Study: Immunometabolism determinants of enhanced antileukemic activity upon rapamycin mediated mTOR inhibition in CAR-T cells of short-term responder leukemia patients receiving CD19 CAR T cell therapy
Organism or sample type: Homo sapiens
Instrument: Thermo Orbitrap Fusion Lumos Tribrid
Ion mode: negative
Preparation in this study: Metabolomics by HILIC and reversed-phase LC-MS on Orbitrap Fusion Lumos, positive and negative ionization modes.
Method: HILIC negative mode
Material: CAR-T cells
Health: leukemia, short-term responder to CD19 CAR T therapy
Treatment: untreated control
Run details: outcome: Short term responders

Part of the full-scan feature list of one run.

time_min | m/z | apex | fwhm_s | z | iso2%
12.80 | 184.986 | 7.6e4 | 7 | - | -
12.80 | 246.950 | 6.9e4 | 11 | - | -
12.80 | 565.013 | 5.6e4 | 7 | - | -
12.81 | 116.929 | 2.4e5 | 53 | - | -
12.81 | 293.063 | 2.0e5 | 7 | - | -
12.81 | 252.924 | 9.6e4 | 13 | - | -
12.81 | 237.092 | 6.9e4 | 12 | - | -
12.81 | 112.937 | 5.8e4 | 5 | - | -
12.81 | 613.141 | 5.8e4 | 3 | - | -
12.81 | 511.000 | 4.1e4 | 7 | - | -
12.82 | 195.053 | 8.8e4 | 23 | - | -
12.82 | 210.992 | 5.4e4 | 4 | - | -
12.82 | 204.015 | 4.8e4 | 4 | - | -
12.84 | 196.976 | 4.1e5 | 5 | 1 | 5
12.84 | 337.083 | 9.2e4 | 4 | - | -
12.85 | 145.098 | 3.2e5 | 9 | 1 | -
12.85 | 320.063 | 2.8e5 | 4 | 1 | -
12.85 | 302.052 | 1.6e5 | 4 | 1 | -
12.85 | 98.964 | 8.1e4 | 2 | - | -
12.85 | 189.052 | 5.2e4 | 3 | - | -
12.88 | 97.959 | 2.3e5 | 3 | - | -
12.88 | 252.943 | 7.5e4 | 5 | - | -
12.88 | 330.861 | 4.8e4 | 5 | - | -
12.88 | 293.054 | 4.6e4 | 5 | - | -
12.89 | 155.002 | 5.1e5 | 4 | - | -
12.89 | 196.923 | 4.6e5 | 3 | - | -
12.89 | 254.904 | 2.7e5 | 5 | - | -
12.89 | 79.957 | 2.6e5 | 5 | - | -
12.89 | 314.896 | 1.8e5 | 5 | - | -
12.89 | 196.932 | 1.5e5 | 4 | - | -
12.89 | 293.012 | 1.1e5 | 3 | - | -
12.89 | 418.030 | 9.3e4 | 5 | - | -
12.89 | 336.868 | 9.1e4 | 4 | - | -
12.89 | 369.039 | 8.4e4 | 3 | - | -
12.89 | 195.927 | 8.0e4 | 3 | - | -
12.89 | 288.987 | 7.8e4 | 3 | - | -
12.89 | 176.917 | 6.9e4 | 3 | - | -
12.89 | 218.905 | 6.1e4 | 3 | - | -
12.89 | 336.859 | 6.0e4 | 3 | - | -
12.89 | 275.089 | 5.9e4 | 5 | - | -
12.89 | 356.990 | 5.5e4 | 4 | - | -
12.89 | 399.083 | 4.9e4 | 9 | - | -
12.89 | 254.949 | 4.5e4 | 5 | - | -
12.89 | 218.915 | 4.3e4 | 5 | - | -
12.90 | 336.878 | 1.5e5 | 5 | - | -
12.90 | 265.920 | 1.4e5 | 6 | - | -
12.90 | 272.915 | 7.1e4 | 5 | - | -
12.90 | 212.981 | 6.0e4 | 3 | - | -
12.90 | 178.963 | 5.8e4 | 5 | - | -
12.90 | 236.893 | 4.6e4 | 5 | - | -
12.90 | 292.905 | 4.6e4 | 4 | - | -
12.90 | 198.909 | 4.5e4 | 4 | - | -
12.90 | 278.940 | 4.2e4 | 5 | - | -
12.91 | 238.901 | 9.1e4 | 6 | - | -
12.95 | 114.028 | 3.5e5 | 4 | - | -
12.95 | 354.062 | 1.9e5 | 4 | 1 | -
12.96 | 434.864 | 1.4e5 | 18 | - | -
12.96 | 318.877 | 8.0e4 | 25 | - | -
12.96 | 131.035 | 6.1e4 | 3 | - | -
12.96 | 261.073 | 4.3e4 | 5 | - | -
12.97 | 236.903 | 1.2e5 | 17 | - | -
12.97 | 98.974 | 8.6e4 | 25 | - | -
12.97 | 334.880 | 6.4e4 | 10 | - | -
12.97 | 278.950 | 4.7e4 | 14 | - | -
13.00 | 254.913 | 5.0e5 | 17 | - | -
13.00 | 338.067 | 3.1e5 | 4 | 1 | 4
13.00 | 141.022 | 4.3e4 | 31 | - | -
13.00 | 155.002 | 5.2e5 | 7 | - | -
13.00 | 115.040 | 2.1e5 | 5 | 1 | -
13.00 | 276.895 | 7.6e4 | 29 | - | -
13.00 | 247.057 | 7.1e4 | 5 | - | -
13.00 | 314.880 | 6.3e4 | 16 | - | -
13.03 | 231.979 | 1.4e5 | 109 | - | -
13.04 | 175.947 | 5.2e4 | 29 | - | -
13.05 | 265.929 | 1.0e5 | 26 | - | -
13.05 | 456.846 | 9.8e4 | 24 | - | -
13.05 | 450.830 | 7.7e4 | 29 | - | -
13.06 | 336.888 | 4.2e5 | 27 | - | -
13.06 | 114.028 | 3.7e5 | 7 | - | -
13.06 | 428.847 | 5.5e4 | 19 | - | -
13.07 | 132.868 | 2.3e5 | 44 | - | -
13.07 | 98.972 | 2.0e5 | 27 | - | -
13.08 | 115.040 | 2.1e5 | 4 | - | -
13.08 | 96.976 | 1.3e5 | 3 | - | -
13.08 | 131.035 | 8.4e4 | 8 | - | -
13.09 | 195.055 | 1.1e5 | 29 | - | -
13.09 | 191.030 | 9.3e4 | 31 | - | -
13.09 | 96.973 | 8.1e4 | 14 | - | -
13.09 | 176.943 | 7.1e4 | 28 | - | -
13.10 | 119.017 | 1.7e5 | 137 | - | -
13.10 | 246.950 | 6.4e4 | 28 | - | -
13.11 | 274.904 | 7.4e4 | 36 | - | -
13.12 | 239.017 | 3.8e5 | 12 | 1 | 9
13.12 | 198.983 | 2.1e5 | 29 | - | -
13.12 | 298.932 | 1.3e5 | 32 | - | -
13.12 | 98.956 | 1.3e5 | 9 | - | -
13.12 | 346.843 | 5.4e4 | 56 | - | -
13.12 | 358.870 | 4.2e4 | 29 | - | -
13.13 | 252.924 | 2.1e5 | 29 | - | -
13.13 | 234.914 | 1.9e5 | 30 | - | -
13.13 | 96.976 | 1.4e5 | 6 | - | -
13.13 | 146.046 | 8.4e4 | 34 | - | -
13.13 | 258.950 | 4.8e4 | 27 | - | -
13.13 | 260.997 | 4.4e4 | 27 | - | -
13.14 | 237.092 | 9.0e4 | 58 | - | -
13.15 | 115.040 | 2.1e5 | 6 | - | -
13.16 | 238.911 | 5.3e4 | 32 | - | -
13.17 | 114.028 | 3.3e5 | 5 | - | -
13.19 | 155.002 | 5.7e5 | 11 | - | -
13.19 | 96.966 | 4.6e4 | 5 | - | -
13.20 | 127.001 | 1.3e5 | 98 | - | -
13.20 | 131.035 | 8.1e4 | 7 | - | -
13.21 | 88.988 | 2.3e5 | 46 | - | -
13.22 | 425.081 | 3.9e5 | 6 | 1 | 8
13.22 | 212.910 | 6.3e4 | 47 | - | -
13.22 | 447.063 | 5.2e4 | 7 | - | -
13.23 | 121.030 | 1.9e5 | 22 | - | -
13.24 | 280.036 | 1.0e5 | 25 | - | -
13.24 | 178.973 | 4.7e5 | 73 | 1 | -
13.24 | 115.004 | 2.1e5 | 46 | - | -
13.24 | 242.080 | 2.1e5 | 34 | - | -
13.26 | 115.040 | 2.3e5 | 10 | - | -
13.27 | 154.062 | 1.1e5 | 37 | - | -
13.27 | 147.030 | 9.3e4 | 80 | - | -
13.28 | 260.976 | 1.0e5 | 68 | - | -
13.28 | 131.035 | 8.6e4 | 4 | - | -
13.28 | 202.946 | 5.8e4 | 27 | - | -
13.28 | 611.146 | 4.6e4 | 9 | - | -
13.28 | 305.069 | 4.1e4 | 7 | - | -
13.29 | 168.043 | 1.7e5 | 32 | - | -
13.31 | 121.030 | 2.0e5 | 4 | - | -
13.31 | 129.056 | 1.7e5 | 170 | - | -
13.32 | 156.998 | 1.0e5 | 76 | - | -
13.32 | 236.948 | 7.7e4 | 126 | - | -
13.32 | 263.940 | 5.0e4 | 42 | - | -
13.32 | 156.001 | 4.2e4 | 131 | - | -
13.32 | 96.976 | 1.5e5 | 12 | - | -
13.32 | 96.973 | 9.1e4 | 13 | - | -
13.35 | 72.993 | 1.4e5 | 45 | - | -
13.36 | 134.018 | 9.1e4 | 39 | - | -
13.36 | 368.825 | 5.9e4 | 68 | - | -
13.36 | 78.961 | 5.0e4 | 37 | - | -
13.38 | 195.036 | 6.2e4 | 5 | - | -
13.38 | 282.958 | 4.9e4 | 36 | - | -
13.39 | 191.012 | 4.9e4 | 7 | - | -
13.40 | 175.061 | 4.7e4 | 59 | - | -
13.41 | 129.056 | 1.5e5 | 4 | - | -
13.42 | 96.976 | 1.3e5 | 6 | - | -
13.43 | 131.035 | 8.9e4 | 4 | - | -
13.44 | 171.066 | 2.2e5 | 62 | - | -
13.44 | 101.024 | 2.0e5 | 49 | - | -
13.44 | 127.077 | 6.4e4 | 51 | - | -
13.45 | 121.030 | 2.1e5 | 8 | - | -
13.46 | 72.993 | 1.6e5 | 51 | - | -
13.48 | 129.056 | 1.7e5 | 4 | 1 | -
13.49 | 256.961 | 4.1e4 | 53 | - | -
13.50 | 101.024 | 1.9e5 | 2 | - | -
13.50 | 298.919 | 6.6e4 | 23 | - | -
13.50 | 254.949 | 6.1e4 | 24 | - | -
13.50 | 258.926 | 5.2e4 | 15 | - | -
13.50 | 96.973 | 4.7e4 | 17 | - | -
13.51 | 236.992 | 1.3e5 | 30 | 1 | -
13.51 | 359.015 | 6.9e4 | 88 | - | -
13.51 | 342.967 | 4.7e4 | 28 | - | -
13.52 | 121.044 | 1.2e5 | 61 | - | -
13.53 | 121.030 | 2.1e5 | 5 | - | -
13.53 | 238.981 | 1.9e5 | 24 | - | -
13.53 | 283.029 | 1.1e5 | 35 | - | -
13.53 | 196.994 | 7.7e4 | 112 | - | -
13.54 | 115.040 | 2.4e5 | 10 | - | -
13.56 | 173.958 | 7.1e4 | 109 | - | -
13.56 | 101.024 | 1.9e5 | 4 | - | -
13.56 | 260.963 | 1.4e5 | 29 | 1 | -
13.56 | 154.947 | 1.1e5 | 110 | - | -
13.56 | 178.960 | 1.1e5 | 23 | - | -
13.56 | 165.019 | 7.1e4 | 84 | - | -
13.57 | 129.056 | 1.7e5 | 2 | - | -
13.58 | 336.950 | 5.9e4 | 23 | - | -
13.59 | 115.040 | 2.6e5 | 7 | - | -
13.59 | 101.024 | 2.1e5 | 6 | - | -
13.61 | 121.030 | 2.2e5 | 9 | - | -
13.65 | 129.056 | 1.8e5 | 5 | 1 | -
13.65 | 96.976 | 1.1e5 | 5 | - | -
13.66 | 117.019 | 3.9e5 | 148 | - | -
13.67 | 273.979 | 4.3e4 | 44 | - | -
13.68 | 132.868 | 2.5e5 | 61 | - | -
13.71 | 85.004 | 2.7e5 | 25 | - | -
13.71 | 184.010 | 7.0e4 | 20 | - | -
13.72 | 131.035 | 1.1e5 | 30 | - | -
13.73 | 121.044 | 1.2e5 | 87 | - | -
13.74 | 129.056 | 1.7e5 | 5 | - | -
13.75 | 101.024 | 2.0e5 | 17 | - | -
13.75 | 130.957 | 5.8e4 | 95 | - | -
13.76 | 115.040 | 2.4e5 | 6 | - | -
13.77 | 121.029 | 2.2e5 | 2 | - | -
13.79 | 129.056 | 1.8e5 | 10 | - | -
13.80 | 96.976 | 1.1e5 | 3 | - | -
13.82 | 111.009 | 9.2e4 | 19 | - | -
13.83 | 121.029 | 2.1e5 | 3 | - | -
13.83 | 239.871 | 4.1e4 | 88 | - | -
